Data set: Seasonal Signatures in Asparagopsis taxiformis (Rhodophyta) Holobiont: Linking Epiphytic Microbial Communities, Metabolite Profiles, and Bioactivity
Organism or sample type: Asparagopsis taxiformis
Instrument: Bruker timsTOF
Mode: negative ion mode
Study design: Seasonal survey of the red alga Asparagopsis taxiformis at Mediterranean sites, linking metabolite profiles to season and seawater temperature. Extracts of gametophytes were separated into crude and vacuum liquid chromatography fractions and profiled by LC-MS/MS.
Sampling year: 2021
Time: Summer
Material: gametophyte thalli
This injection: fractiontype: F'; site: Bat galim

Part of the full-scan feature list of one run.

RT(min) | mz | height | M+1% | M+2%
6.65 | 820.5006 | 5.9e3 | 69 | -
6.65 | 326.9240 | 5.8e3 | - | -
6.65 | 460.6902 | 5.7e3 | - | -
6.65 | 145.0508 | 5.3e3 | - | -
6.70 | 265.1484 | 2.2e4 | 14 | -
6.71 | 416.1102 | 5.3e3 | - | -
6.75 | 486.1673 | 9.0e3 | - | -
6.75 | 236.0931 | 6.0e3 | - | -
6.77 | 291.1995 | 8.9e3 | 17 | -
6.82 | 211.1341 | 1.1e5 | 13 | -
6.82 | 726.5287 | 7.9e4 | 13 | 74
6.82 | 724.5309 | 5.9e4 | 15 | -
6.82 | 223.1242 | 5.8e4 | 16 | -
6.82 | 644.6052 | 5.4e4 | 15 | 97
6.82 | 642.6076 | 3.0e4 | - | -
6.82 | 167.1440 | 3.0e4 | - | -
6.82 | 648.6012 | 2.7e4 | - | -
6.82 | 722.5326 | 2.6e4 | - | -
6.82 | 730.5251 | 2.3e4 | - | -
6.82 | 154.0636 | 1.9e4 | - | -
6.82 | 564.6800 | 1.7e4 | - | -
6.82 | 582.6897 | 1.1e4 | - | -
6.82 | 484.7718 | 9.6e3 | - | -
6.82 | 486.7683 | 9.2e3 | - | -
6.82 | 580.6915 | 7.6e3 | - | -
6.82 | 482.7851 | 7.3e3 | - | -
6.82 | 269.2126 | 7.0e3 | - | -
6.82 | 584.6875 | 6.4e3 | - | -
6.82 | 568.6930 | 6.4e3 | - | -
6.82 | 480.7883 | 6.1e3 | - | -
6.82 | 640.6092 | 5.7e3 | - | -
6.82 | 650.5998 | 5.2e3 | - | -
6.86 | 522.7400 | 5.6e4 | 14 | -
6.86 | 364.8856 | 1.7e4 | 12 | 47
6.86 | 572.7410 | 9.2e3 | - | -
6.86 | 448.8081 | 9.0e3 | - | -
6.86 | 362.8876 | 8.3e3 | - | -
6.86 | 294.8437 | 6.7e3 | - | -
6.89 | 526.7359 | 3.3e5 | 12 | 64
6.89 | 524.7379 | 2.2e5 | 13 | -
6.89 | 530.7320 | 5.0e4 | 13 | -
6.89 | 606.6621 | 4.8e4 | 12 | 94
6.89 | 562.7125 | 4.1e4 | 12 | 81
6.89 | 444.8118 | 2.6e4 | 14 | 97
6.89 | 604.6641 | 2.4e4 | 15 | -
6.89 | 610.6583 | 2.4e4 | 12 | 19
6.89 | 560.7149 | 2.4e4 | 13 | -
6.89 | 498.8044 | 1.2e4 | - | -
6.89 | 496.8070 | 1.2e4 | - | -
6.89 | 160.8431 | 1.1e4 | - | -
6.89 | 654.6485 | 1.0e4 | 13 | 70
6.89 | 359.1870 | 9.5e3 | - | -
6.89 | 442.8136 | 8.6e3 | - | -
6.89 | 652.6504 | 7.0e3 | - | -
6.89 | 570.7433 | 6.0e3 | - | -
6.89 | 574.7376 | 5.8e3 | - | -
6.89 | 558.7169 | 5.7e3 | - | -
6.89 | 162.8411 | 5.6e3 | - | -
6.89 | 602.6657 | 5.5e3 | - | -
6.92 | 311.1691 | 2.8e4 | 21 | -
6.94 | 742.5243 | 1.7e4 | - | -
6.94 | 744.5222 | 1.3e4 | - | -
6.94 | 740.5257 | 1.3e4 | - | -
6.94 | 746.5211 | 5.7e3 | - | -
6.94 | 738.5277 | 5.5e3 | - | -
6.96 | 309.1743 | 1.2e4 | - | -
6.96 | 235.1708 | 7.4e3 | - | -
6.99 | 293.2127 | 1.8e4 | 20 | -
6.99 | 237.1863 | 5.5e3 | - | -
7.00 | 305.2159 | 5.9e3 | - | -
7.02 | 542.7317 | 9.3e3 | - | -
7.02 | 540.7336 | 5.9e3 | - | -
7.02 | 544.7289 | 5.2e3 | - | -
7.06 | 317.2126 | 1.5e4 | 23 | -
7.08 | 199.1704 | 1.7e6 | 14 | 1
7.10 | 389.2909 | 1.2e4 | - | -
7.10 | 353.2003 | 6.7e3 | - | -
7.10 | 419.1067 | 5.8e3 | - | -
7.16 | 325.1846 | 2.9e4 | 21 | 6
7.16 | 214.8352 | 7.8e3 | - | -
7.16 | 218.8311 | 7.5e3 | - | -
7.18 | 216.8331 | 1.4e4 | - | -
7.18 | 618.4902 | 8.9e3 | - | -
7.18 | 380.7449 | 7.4e3 | - | -
7.18 | 378.7468 | 7.1e3 | - | -
7.18 | 620.4884 | 7.0e3 | - | -
7.18 | 616.4919 | 6.6e3 | - | -
7.22 | 293.1790 | 1.5e4 | - | -
7.26 | 343.1916 | 3.9e4 | 23 | -
7.28 | 295.2281 | 9.5e3 | 22 | -
7.28 | 716.5448 | 7.3e3 | - | -
7.28 | 714.5465 | 6.1e3 | - | -
7.30 | 718.5428 | 5.4e3 | - | -
7.31 | 249.1862 | 1.1e5 | 19 | -
7.31 | 335.2231 | 7.5e3 | - | -
7.33 | 484.7252 | 7.3e3 | - | -
7.37 | 299.2596 | 1.0e4 | 17 | -
7.41 | 339.2002 | 1.9e4 | 25 | -
7.45 | 475.6474 | 5.9e3 | - | -
7.47 | 225.1861 | 1.5e4 | 16 | -
